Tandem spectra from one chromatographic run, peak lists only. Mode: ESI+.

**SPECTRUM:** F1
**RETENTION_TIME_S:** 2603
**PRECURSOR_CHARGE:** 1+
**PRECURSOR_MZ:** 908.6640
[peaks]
pico 227.272 intens. 81
pico 255.302 intens. 100
pico 255.931 intens. 11
pico 487.465 intens. 5
pico 515.486 intens. 3
pico 891.056 intens. 5
pico 891.872 intens. 24

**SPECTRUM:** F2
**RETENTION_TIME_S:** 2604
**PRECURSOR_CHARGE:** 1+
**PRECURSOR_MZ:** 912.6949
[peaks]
pico 227.265 intens. 69
pico 255.284 intens. 100
pico 299.315 intens. 4
pico 359.339 intens. 4
pico 387.346 intens. 4
pico 895.899 intens. 6

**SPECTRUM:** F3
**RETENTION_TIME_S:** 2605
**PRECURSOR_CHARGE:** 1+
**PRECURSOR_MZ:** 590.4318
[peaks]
pico 106.917 intens. 42
pico 133.085 intens. 100
pico 138.032 intens. 43
pico 160.852 intens. 44
pico 291.231 intens. 55
pico 322.936 intens. 39
pico 371.218 intens. 44
pico 447.267 intens. 82
pico 512.029 intens. 46
pico 565.245 intens. 40
pico 568.199 intens. 41
pico 572.503 intens. 59
pico 578.049 intens. 43

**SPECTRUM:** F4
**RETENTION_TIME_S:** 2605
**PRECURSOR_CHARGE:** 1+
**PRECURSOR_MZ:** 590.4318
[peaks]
pico 431.693 intens. 3
pico 433.661 intens. 4
pico 447.521 intens. 4
pico 460.663 intens. 3
pico 473.474 intens. 5
pico 478.466 intens. 7
pico 488.547 intens. 4
pico 503.476 intens. 38
pico 504.734 intens. 4
pico 513.734 intens. 3
pico 515.612 intens. 4
pico 527.677 intens. 6
pico 529.773 intens. 9
pico 530.733 intens. 7
pico 531.663 intens. 15
pico 532.670 intens. 16
pico 534.242 intens. 35
pico 535.286 intens. 3
pico 543.677 intens. 6
pico 544.763 intens. 5
pico 545.757 intens. 8
pico 546.738 intens. 4
pico 547.604 intens. 6
pico 553.647 intens. 5
pico 554.743 intens. 5
pico 555.730 intens. 4
pico 558.828 intens. 6
pico 571.726 intens. 33
pico 572.717 intens. 100
pico 573.589 intens. 72
pico 574.524 intens. 3

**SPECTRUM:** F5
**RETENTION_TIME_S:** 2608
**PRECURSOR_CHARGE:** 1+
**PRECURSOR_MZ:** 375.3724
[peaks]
pico 123.034 intens. 59
pico 135.064 intens. 100
pico 149.131 intens. 80
pico 165.147 intens. 71
pico 190.022 intens. 12
pico 247.242 intens. 25
pico 253.283 intens. 15
pico 293.143 intens. 37
pico 303.355 intens. 18
pico 305.365 intens. 42
pico 319.378 intens. 91
pico 358.388 intens. 24

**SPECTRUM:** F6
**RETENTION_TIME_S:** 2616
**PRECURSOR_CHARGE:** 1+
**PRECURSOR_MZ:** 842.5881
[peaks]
pico 120.966 intens. 4
pico 184.073 intens. 100
pico 217.934 intens. 3
pico 309.280 intens. 3
pico 355.942 intens. 3
pico 361.270 intens. 6
pico 362.277 intens. 7
pico 373.213 intens. 3
pico 402.922 intens. 3
pico 463.221 intens. 5
pico 464.222 intens. 6
pico 464.435 intens. 3
pico 481.230 intens. 38
pico 482.234 intens. 33
pico 667.821 intens. 3

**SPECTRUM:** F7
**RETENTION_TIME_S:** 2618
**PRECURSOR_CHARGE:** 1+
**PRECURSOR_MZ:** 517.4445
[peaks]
pico 405.422 intens. 100
pico 406.048 intens. 7
pico 502.581 intens. 13

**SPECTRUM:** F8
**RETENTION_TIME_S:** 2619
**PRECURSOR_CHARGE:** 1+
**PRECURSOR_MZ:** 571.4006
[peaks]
pico 272.339 intens. 4
pico 299.369 intens. 10
pico 311.243 intens. 7
pico 372.370 intens. 4
pico 384.414 intens. 3
pico 398.473 intens. 5
pico 437.164 intens. 3
pico 454.525 intens. 5
pico 458.662 intens. 4
pico 471.569 intens. 4
pico 482.740 intens. 6
pico 483.666 intens. 4
pico 486.515 intens. 4
pico 490.565 intens. 4
pico 496.708 intens. 7
pico 497.679 intens. 4
pico 509.686 intens. 5
pico 510.584 intens. 13
pico 511.616 intens. 9
pico 512.623 intens. 5
pico 513.605 intens. 16
pico 514.529 intens. 23
pico 525.717 intens. 8
pico 526.745 intens. 6
pico 527.667 intens. 8
pico 534.709 intens. 6
pico 535.631 intens. 9
pico 536.667 intens. 5
pico 539.743 intens. 3
pico 552.742 intens. 80
pico 553.642 intens. 100
pico 554.456 intens. 21
pico 562.571 intens. 5

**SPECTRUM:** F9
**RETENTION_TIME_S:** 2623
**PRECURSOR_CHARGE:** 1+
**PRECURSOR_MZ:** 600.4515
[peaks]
pico 360.281 intens. 18
pico 415.500 intens. 11
pico 426.675 intens. 11
pico 428.728 intens. 8
pico 454.766 intens. 8
pico 469.666 intens. 8
pico 484.653 intens. 9
pico 488.669 intens. 11
pico 497.696 intens. 7
pico 501.613 intens. 8
pico 502.705 intens. 12
pico 512.724 intens. 6
pico 513.552 intens. 52
pico 515.657 intens. 11
pico 525.789 intens. 9
pico 526.732 intens. 7
pico 537.687 intens. 6
pico 539.669 intens. 15
pico 540.707 intens. 18
pico 542.792 intens. 10
pico 543.569 intens. 31
pico 544.463 intens. 30
pico 553.757 intens. 8
pico 554.723 intens. 13
pico 555.687 intens. 6
pico 557.780 intens. 11
pico 558.622 intens. 13
pico 564.741 intens. 10
pico 566.787 intens. 10
pico 581.791 intens. 36
pico 582.763 intens. 100
pico 583.641 intens. 32

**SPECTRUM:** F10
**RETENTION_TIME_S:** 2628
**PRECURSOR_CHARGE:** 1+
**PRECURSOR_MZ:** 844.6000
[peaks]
pico 95.086 intens. 5
pico 138.127 intens. 3
pico 146.980 intens. 6
pico 154.951 intens. 3
pico 184.073 intens. 100
pico 185.075 intens. 4
pico 199.168 intens. 10
pico 227.200 intens. 20
pico 228.205 intens. 8
pico 255.230 intens. 6
pico 265.003 intens. 4
pico 283.018 intens. 51
pico 284.022 intens. 8
pico 302.964 intens. 4
pico 486.281 intens. 3
pico 509.134 intens. 3
pico 541.429 intens. 4
pico 562.488 intens. 10
pico 684.440 intens. 4
pico 732.548 intens. 5

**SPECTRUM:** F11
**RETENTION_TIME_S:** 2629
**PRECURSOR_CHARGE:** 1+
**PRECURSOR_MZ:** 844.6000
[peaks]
pico 184.185 intens. 7
pico 283.060 intens. 8
pico 481.400 intens. 4
pico 562.668 intens. 8
pico 584.583 intens. 6
pico 659.816 intens. 68
pico 690.837 intens. 4
pico 716.606 intens. 4
pico 724.792 intens. 7
pico 725.763 intens. 5
pico 730.659 intens. 14
pico 732.840 intens. 11
pico 742.654 intens. 5
pico 759.680 intens. 4
pico 784.801 intens. 3
pico 808.841 intens. 10
pico 810.827 intens. 37
pico 826.824 intens. 100
pico 827.824 intens. 7

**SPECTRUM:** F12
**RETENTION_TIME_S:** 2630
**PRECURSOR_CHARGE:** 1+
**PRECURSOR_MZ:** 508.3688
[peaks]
pico 315.117 intens. 39
pico 448.651 intens. 3
pico 452.552 intens. 3
pico 472.741 intens. 11
pico 489.697 intens. 25
pico 490.696 intens. 100
pico 491.590 intens. 9

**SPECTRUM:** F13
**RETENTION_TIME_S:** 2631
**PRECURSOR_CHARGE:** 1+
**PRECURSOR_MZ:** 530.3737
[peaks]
pico 214.238 intens. 3
pico 245.211 intens. 6
pico 246.274 intens. 6
pico 374.661 intens. 3
pico 380.842 intens. 5
pico 393.742 intens. 3
pico 409.691 intens. 3
pico 445.907 intens. 5
pico 459.907 intens. 4
pico 470.670 intens. 8
pico 471.710 intens. 8
pico 472.738 intens. 17
pico 473.688 intens. 9
pico 474.509 intens. 29
pico 483.772 intens. 11
pico 485.695 intens. 11
pico 488.786 intens. 4
pico 494.699 intens. 8
pico 495.533 intens. 14
pico 496.752 intens. 7
pico 502.749 intens. 4
pico 503.757 intens. 5
pico 511.754 intens. 21
pico 512.684 intens. 100
pico 513.596 intens. 65
pico 515.706 intens. 3
pico 521.794 intens. 4

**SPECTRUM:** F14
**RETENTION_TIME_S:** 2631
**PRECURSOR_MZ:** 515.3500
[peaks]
pico 402.227 intens. 4
pico 403.196 intens. 5
pico 403.236 intens. 5
pico 458.289 intens. 26
pico 459.292 intens. 100
pico 515.355 intens. 48

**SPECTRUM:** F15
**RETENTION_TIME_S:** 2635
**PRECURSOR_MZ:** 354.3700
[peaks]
pico 103.096 intens. 100
pico 175.212 intens. 59
pico 242.287 intens. 9
pico 294.693 intens. 4
pico 298.346 intens. 12
pico 308.745 intens. 5
pico 323.291 intens. 5
pico 337.381 intens. 47

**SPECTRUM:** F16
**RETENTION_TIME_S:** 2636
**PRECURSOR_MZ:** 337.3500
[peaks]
pico 125.139 intens. 88
pico 153.172 intens. 35
pico 165.158 intens. 76
pico 179.233 intens. 100
pico 193.212 intens. 89
pico 193.940 intens. 35
pico 277.348 intens. 39
pico 292.364 intens. 24
pico 321.378 intens. 19

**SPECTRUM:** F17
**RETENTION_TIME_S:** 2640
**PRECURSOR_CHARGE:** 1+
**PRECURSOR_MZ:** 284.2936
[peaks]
pico 266.284 intens. 1
pico 284.294 intens. 100

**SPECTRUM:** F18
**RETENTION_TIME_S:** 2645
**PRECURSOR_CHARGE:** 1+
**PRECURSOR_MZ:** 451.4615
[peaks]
pico 111.143 intens. 6
pico 140.186 intens. 100
pico 181.189 intens. 3
pico 183.214 intens. 5
pico 379.463 intens. 5
pico 395.460 intens. 40
pico 404.699 intens. 3
pico 423.750 intens. 6
pico 432.671 intens. 16

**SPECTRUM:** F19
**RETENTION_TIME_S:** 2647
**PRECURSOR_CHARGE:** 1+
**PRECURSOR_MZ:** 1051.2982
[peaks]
pico 307.358 intens. 21
pico 415.766 intens. 17
pico 448.086 intens. 35
pico 583.552 intens. 18
pico 597.774 intens. 20
pico 696.568 intens. 30
pico 702.649 intens. 24
pico 703.775 intens. 42
pico 726.514 intens. 26
pico 745.737 intens. 24
pico 783.883 intens. 24
pico 804.837 intens. 16
pico 805.582 intens. 18
pico 809.942 intens. 31
pico 821.992 intens. 19
pico 838.687 intens. 18
pico 853.057 intens. 23
pico 867.879 intens. 20
pico 888.775 intens. 18
pico 898.328 intens. 19
pico 905.565 intens. 23
pico 921.830 intens. 23
pico 922.852 intens. 22
pico 938.054 intens. 18
pico 939.051 intens. 17
pico 940.029 intens. 100
pico 962.880 intens. 19
pico 966.723 intens. 32
pico 970.242 intens. 25
pico 991.068 intens. 46
pico 992.769 intens. 44
pico 1010.550 intens. 22
pico 1016.514 intens. 23
pico 1021.252 intens. 49
pico 1033.220 intens. 39
pico 1033.986 intens. 68

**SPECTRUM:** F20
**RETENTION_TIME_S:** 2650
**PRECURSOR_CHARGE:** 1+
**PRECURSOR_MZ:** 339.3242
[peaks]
pico 95.128 intens. 17
pico 123.136 intens. 13
pico 129.102 intens. 11
pico 137.177 intens. 10
pico 139.176 intens. 17
pico 141.171 intens. 8
pico 149.095 intens. 19
pico 151.175 intens. 8
pico 153.180 intens. 12
pico 155.101 intens. 13
pico 163.146 intens. 12
pico 171.044 intens. 28
pico 185.181 intens. 39
pico 227.277 intens. 61
pico 247.288 intens. 34
pico 255.320 intens. 100
pico 279.326 intens. 13
pico 283.313 intens. 65

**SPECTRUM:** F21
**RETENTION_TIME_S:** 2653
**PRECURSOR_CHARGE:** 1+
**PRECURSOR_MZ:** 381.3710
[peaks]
pico 113.095 intens. 96
pico 179.218 intens. 91
pico 199.256 intens. 81
pico 237.276 intens. 69
pico 321.355 intens. 100

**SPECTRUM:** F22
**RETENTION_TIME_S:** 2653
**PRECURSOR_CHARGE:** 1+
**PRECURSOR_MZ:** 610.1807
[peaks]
pico 95.085 intens. 3
pico 133.086 intens. 3
pico 149.044 intens. 24
pico 167.055 intens. 10
pico 221.084 intens. 29
pico 225.043 intens. 4
pico 227.200 intens. 5
pico 239.094 intens. 19
pico 255.231 intens. 100
pico 256.235 intens. 13
pico 281.050 intens. 14
pico 283.263 intens. 6
pico 285.009 intens. 55
pico 296.331 intens. 4
pico 299.061 intens. 26
pico 344.976 intens. 9
pico 355.069 intens. 54
pico 400.984 intens. 13
pico 415.036 intens. 6
pico 418.995 intens. 10

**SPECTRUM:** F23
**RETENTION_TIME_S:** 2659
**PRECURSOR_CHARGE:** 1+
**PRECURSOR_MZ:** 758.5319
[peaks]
pico 184.198 intens. 20
pico 281.154 intens. 8
pico 429.258 intens. 5
pico 503.321 intens. 9
pico 573.712 intens. 100
pico 574.719 intens. 3
pico 616.812 intens. 3
pico 617.751 intens. 26
pico 699.773 intens. 4
pico 740.808 intens. 13

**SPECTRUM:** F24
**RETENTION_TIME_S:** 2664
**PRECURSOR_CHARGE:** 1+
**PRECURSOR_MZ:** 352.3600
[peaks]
pico 109.127 intens. 44
pico 137.137 intens. 23
pico 142.184 intens. 50
pico 156.140 intens. 73
pico 181.226 intens. 15
pico 184.230 intens. 100
pico 227.196 intens. 15
pico 336.208 intens. 15

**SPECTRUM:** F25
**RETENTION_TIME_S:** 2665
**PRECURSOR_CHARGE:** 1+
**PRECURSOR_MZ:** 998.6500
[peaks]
pico 265.258 intens. 7
pico 422.356 intens. 5
pico 493.711 intens. 12
pico 494.724 intens. 18
pico 641.167 intens. 7
pico 644.444 intens. 5
pico 656.814 intens. 5
pico 673.718 intens. 6
pico 688.775 intens. 5
pico 698.613 intens. 5
pico 744.160 intens. 5
pico 818.949 intens. 8
pico 823.135 intens. 6
pico 824.770 intens. 5
pico 829.286 intens. 5
pico 836.814 intens. 20
pico 857.703 intens. 12
pico 868.692 intens. 10
pico 878.885 intens. 13
pico 879.900 intens. 5
pico 882.892 intens. 8
pico 887.139 intens. 10
pico 887.877 intens. 13
pico 913.445 intens. 9
pico 920.697 intens. 6
pico 923.621 intens. 9
pico 924.956 intens. 6
pico 939.911 intens. 6
pico 940.673 intens. 5
pico 946.570 intens. 6
pico 952.028 intens. 9
pico 963.401 intens. 6
pico 964.170 intens. 6
pico 972.565 intens. 6
pico 980.845 intens. 100
pico 981.984 intens. 7

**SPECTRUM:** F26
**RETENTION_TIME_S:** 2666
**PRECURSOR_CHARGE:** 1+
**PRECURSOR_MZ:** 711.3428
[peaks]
pico 575.735 intens. 4
pico 693.190 intens. 7
pico 694.485 intens. 100

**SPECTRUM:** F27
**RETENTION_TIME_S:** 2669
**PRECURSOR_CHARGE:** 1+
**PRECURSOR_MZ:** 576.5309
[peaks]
pico 352.399 intens. 12
pico 464.558 intens. 100
pico 465.533 intens. 5
pico 557.685 intens. 5
pico 558.689 intens. 7

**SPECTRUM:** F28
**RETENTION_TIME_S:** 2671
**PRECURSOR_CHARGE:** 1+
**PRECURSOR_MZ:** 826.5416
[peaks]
pico 184.161 intens. 96
pico 185.066 intens. 5
pico 544.605 intens. 6
pico 601.839 intens. 4
pico 602.776 intens. 5
pico 641.803 intens. 18
pico 685.915 intens. 3
pico 713.779 intens. 35
pico 714.840 intens. 42
pico 715.877 intens. 4
pico 739.728 intens. 7
pico 766.809 intens. 7
pico 767.788 intens. 10
pico 768.838 intens. 3
pico 792.940 intens. 9
pico 808.909 intens. 100
pico 809.712 intens. 7

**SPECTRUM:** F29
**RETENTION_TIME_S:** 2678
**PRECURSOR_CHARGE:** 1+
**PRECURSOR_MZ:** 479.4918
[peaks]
pico 140.165 intens. 100
pico 341.403 intens. 6
pico 404.680 intens. 3
pico 423.408 intens. 29
pico 434.468 intens. 24
pico 461.567 intens. 66

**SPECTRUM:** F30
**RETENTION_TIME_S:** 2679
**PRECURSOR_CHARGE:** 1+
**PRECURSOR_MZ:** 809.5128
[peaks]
pico 133.085 intens. 4
pico 146.981 intens. 7
pico 184.073 intens. 100
pico 185.077 intens. 11
pico 227.199 intens. 4
pico 255.231 intens. 10
pico 283.263 intens. 8
pico 541.424 intens. 6
pico 665.414 intens. 4

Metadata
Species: Homo sapiens
Instrument: LTQ Orbitrap Velos
Study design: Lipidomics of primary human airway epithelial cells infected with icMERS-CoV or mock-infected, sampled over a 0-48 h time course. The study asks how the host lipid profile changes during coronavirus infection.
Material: primary human airway epithelial cells
Method: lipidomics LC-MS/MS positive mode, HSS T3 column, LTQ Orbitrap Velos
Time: 0 h
Treatment: mock infection
Project: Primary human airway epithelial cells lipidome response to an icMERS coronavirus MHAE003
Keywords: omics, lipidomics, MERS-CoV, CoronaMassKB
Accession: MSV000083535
